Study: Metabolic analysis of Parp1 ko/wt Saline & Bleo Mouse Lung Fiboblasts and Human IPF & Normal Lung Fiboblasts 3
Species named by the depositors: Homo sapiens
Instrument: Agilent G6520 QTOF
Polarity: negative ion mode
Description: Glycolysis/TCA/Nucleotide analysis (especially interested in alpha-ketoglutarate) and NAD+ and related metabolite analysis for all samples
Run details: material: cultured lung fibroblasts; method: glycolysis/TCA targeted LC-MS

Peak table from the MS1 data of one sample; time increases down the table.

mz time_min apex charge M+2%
481.961 5.68 6.6e2 - -
181.061 5.68 5.8e2 - -
347.006 5.70 8.3e2 - -
240.078 5.71 1.1e3 - -
223.024 5.71 1.1e3 - -
469.941 5.71 5.5e2 - -
978.975 5.73 1.3e3 - -
157.085 5.73 7.8e2 - -
316.064 5.73 6.3e2 - -
116.930 5.75 7.9e2 - -
225.080 5.75 6.9e2 - -
132.899 5.75 6.6e2 - -
177.041 5.75 6.2e2 - -
117.015 5.75 6.1e2 - -
968.997 5.76 6.5e2 - -
262.061 5.76 5.8e2 - -
201.036 5.80 6.2e2 - -
209.067 5.80 5.6e2 - -
249.972 5.80 5.5e2 - -
884.006 5.81 7.7e2 - -
333.205 5.81 6.1e2 - -
265.154 5.85 1.2e3 - -
235.181 5.85 9.5e2 - -
218.029 5.85 5.6e2 - -
130.085 5.86 1.2e3 - -
211.066 5.88 5.8e2 - -
194.909 5.88 5.4e2 - -
176.990 5.90 8.3e2 - -
340.992 5.90 7.9e2 - -
357.180 5.90 5.4e2 - -
209.071 5.91 8.3e2 - -
213.009 5.91 7.2e2 - -
305.245 5.91 6.8e2 - -
158.125 5.91 5.7e2 - -
138.019 5.93 1.0e3 - -
249.975 5.93 5.2e2 - -
177.038 5.95 8.9e2 - -
240.081 5.95 8.1e2 - -
271.087 5.98 7.8e2 - -
1010.015 5.98 6.4e2 - -
429.005 5.98 5.6e2 - -
985.001 5.98 5.6e2 - -
351.217 6.00 1.2e3 - -
221.118 6.00 7.1e2 - -
380.991 6.00 5.2e2 - -
211.063 6.01 6.0e2 - -
1080.009 6.01 5.1e2 - -
197.071 6.03 9.4e2 - -
177.042 6.03 9.2e2 - -
1034.989 6.03 8.6e2 - -
593.976 6.03 8.3e2 - -
1005.009 6.03 5.2e2 - -
235.177 6.05 9.3e2 - -
347.011 6.05 8.8e2 - -
387.190 6.06 8.4e2 - -
265.150 6.08 6.2e2 - -
158.126 6.08 6.1e2 - -
417.074 6.10 7.2e2 - -
209.069 6.10 6.1e2 - -
380.086 6.11 7.1e2 - -
305.247 6.11 6.8e2 - -
165.071 6.13 1.1e3 - -
183.005 6.13 9.0e2 - -
469.946 6.13 6.0e2 - -
994.033 6.13 5.7e2 - -
101.023 6.13 5.5e2 - -
269.245 6.15 9.2e2 - -
481.962 6.15 6.8e2 - -
249.972 6.15 6.1e2 - -
538.189 6.16 7.8e2 - -
250.039 6.16 7.0e2 - -
256.091 6.16 5.9e2 - -
171.103 6.18 8.0e2 - -
204.086 6.18 6.9e2 - -
455.175 6.18 5.2e2 - -
924.048 6.18 5.1e2 - -
263.049 6.20 9.3e2 - -
147.086 6.23 6.5e2 - -
379.246 6.23 6.4e2 - -
347.004 6.26 9.3e2 - -
147.044 6.26 8.0e2 - -
994.026 6.26 7.3e2 - -
709.940 6.26 7.1e2 - -
340.990 6.26 6.3e2 - -
387.013 6.26 5.6e2 - -
152.935 6.28 6.8e2 - -
969.008 6.28 5.1e2 - -
453.177 6.30 1.0e3 - -
118.974 6.30 7.1e2 - -
305.249 6.30 6.5e2 - -
152.930 6.30 6.0e2 - -
891.286 6.30 5.4e2 - -
161.043 6.31 5.8e2 - -
142.019 6.31 5.3e2 - -
181.005 6.31 5.3e2 - -
92.928 6.33 9.6e2 - -
161.047 6.33 7.8e2 - -
279.231 6.33 5.5e2 - -
379.249 6.36 5.5e2 - -
636.183 6.38 7.5e2 - -
